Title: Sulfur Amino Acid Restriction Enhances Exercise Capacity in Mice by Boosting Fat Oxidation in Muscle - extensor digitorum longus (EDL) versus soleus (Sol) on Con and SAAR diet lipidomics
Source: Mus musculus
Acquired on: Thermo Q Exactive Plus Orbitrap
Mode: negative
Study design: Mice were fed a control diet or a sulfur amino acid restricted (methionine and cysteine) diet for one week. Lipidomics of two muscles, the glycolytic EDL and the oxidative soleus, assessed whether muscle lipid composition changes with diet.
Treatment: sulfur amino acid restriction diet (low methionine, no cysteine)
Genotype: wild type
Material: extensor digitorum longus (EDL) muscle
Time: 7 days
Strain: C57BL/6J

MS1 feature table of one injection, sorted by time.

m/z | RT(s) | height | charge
800.540 | 775 | 1.6e4 | -
664.293 | 776 | 7.3e4 | -
468.306 | 776 | 2.5e4 | -
255.160 | 776 | 2.1e4 | -
307.157 | 776 | 2.0e4 | -
764.501 | 778 | 4.2e4 | -
811.588 | 778 | 3.3e4 | -
404.105 | 778 | 2.5e4 | -
299.866 | 778 | 2.5e4 | -
284.130 | 778 | 2.0e4 | -
923.633 | 778 | 1.9e4 | -
289.129 | 778 | 1.9e4 | -
427.307 | 778 | 1.9e4 | -
465.431 | 778 | 1.7e4 | -
479.255 | 778 | 1.6e4 | -
627.500 | 779 | 4.3e4 | -
520.351 | 779 | 2.4e4 | -
753.576 | 779 | 2.0e4 | -
914.469 | 781 | 2.5e4 | -
212.911 | 781 | 2.4e4 | -
637.578 | 781 | 2.2e4 | -
856.511 | 782 | 8.6e4 | 1
495.304 | 782 | 7.6e4 | -
411.348 | 782 | 6.6e4 | -
938.513 | 782 | 3.3e4 | -
522.322 | 782 | 3.1e4 | -
997.765 | 782 | 2.7e4 | -
810.529 | 783 | 7.9e4 | -
763.284 | 783 | 2.9e4 | -
761.939 | 783 | 2.8e4 | -
371.208 | 783 | 2.7e4 | -
514.325 | 783 | 2.4e4 | -
967.762 | 783 | 1.9e4 | -
423.112 | 783 | 1.7e4 | -
776.545 | 785 | 9.4e4 | -
734.951 | 785 | 2.3e4 | -
773.533 | 786 | 1.0e5 | 1
819.541 | 786 | 7.0e4 | -
807.610 | 786 | 6.2e4 | -
687.542 | 786 | 6.1e4 | -
919.881 | 786 | 6.0e4 | -
753.675 | 786 | 5.6e4 | -
770.643 | 786 | 5.4e4 | -
726.020 | 786 | 4.8e4 | -
975.817 | 786 | 4.7e4 | 1
723.050 | 786 | 4.4e4 | -
727.271 | 786 | 4.2e4 | -
989.832 | 786 | 4.0e4 | 1
699.036 | 786 | 3.1e4 | -
297.135 | 786 | 2.9e4 | -
821.634 | 788 | 8.7e4 | -
818.534 | 788 | 7.9e4 | -
737.539 | 788 | 7.5e4 | 1
947.912 | 788 | 6.6e4 | 1
929.795 | 788 | 6.6e4 | 1
865.533 | 788 | 6.5e4 | -
819.649 | 788 | 5.0e4 | -
724.293 | 788 | 4.5e4 | -
920.518 | 788 | 4.4e4 | -
299.223 | 788 | 3.0e4 | -
920.561 | 789 | 7.4e4 | 1
808.490 | 789 | 7.2e4 | 1
925.586 | 789 | 6.0e4 | -
897.568 | 791 | 6.0e4 | -
802.636 | 791 | 5.6e4 | -
595.542 | 791 | 3.7e4 | -
977.796 | 792 | 7.2e4 | 1
786.640 | 792 | 6.9e4 | -
847.601 | 792 | 5.9e4 | -
801.671 | 792 | 5.7e4 | -
963.780 | 792 | 5.6e4 | -
283.419 | 792 | 5.3e4 | -
826.538 | 792 | 4.9e4 | 1
353.342 | 792 | 4.7e4 | -
849.637 | 792 | 4.7e4 | -
387.026 | 793 | 1.1e5 | -
844.451 | 793 | 9.5e4 | -
819.508 | 793 | 8.1e4 | 1
805.646 | 793 | 7.5e4 | 1
777.590 | 793 | 6.9e4 | -
811.528 | 793 | 6.8e4 | -
771.625 | 793 | 6.7e4 | -
397.226 | 793 | 5.3e4 | -
865.671 | 793 | 5.0e4 | -
686.478 | 793 | 4.7e4 | -
212.849 | 793 | 3.9e4 | -
211.063 | 793 | 2.5e4 | -
844.378 | 793 | 2.4e4 | -
269.176 | 793 | 2.3e4 | -
743.983 | 795 | 1.1e5 | -
789.612 | 795 | 9.1e4 | -
718.982 | 795 | 8.9e4 | -
818.610 | 795 | 8.6e4 | 1
815.648 | 795 | 7.1e4 | -
801.545 | 795 | 6.7e4 | 1
787.622 | 795 | 6.3e4 | -
790.517 | 795 | 5.5e4 | -
788.624 | 795 | 5.4e4 | -
846.450 | 795 | 5.1e4 | -
813.636 | 795 | 4.8e4 | -
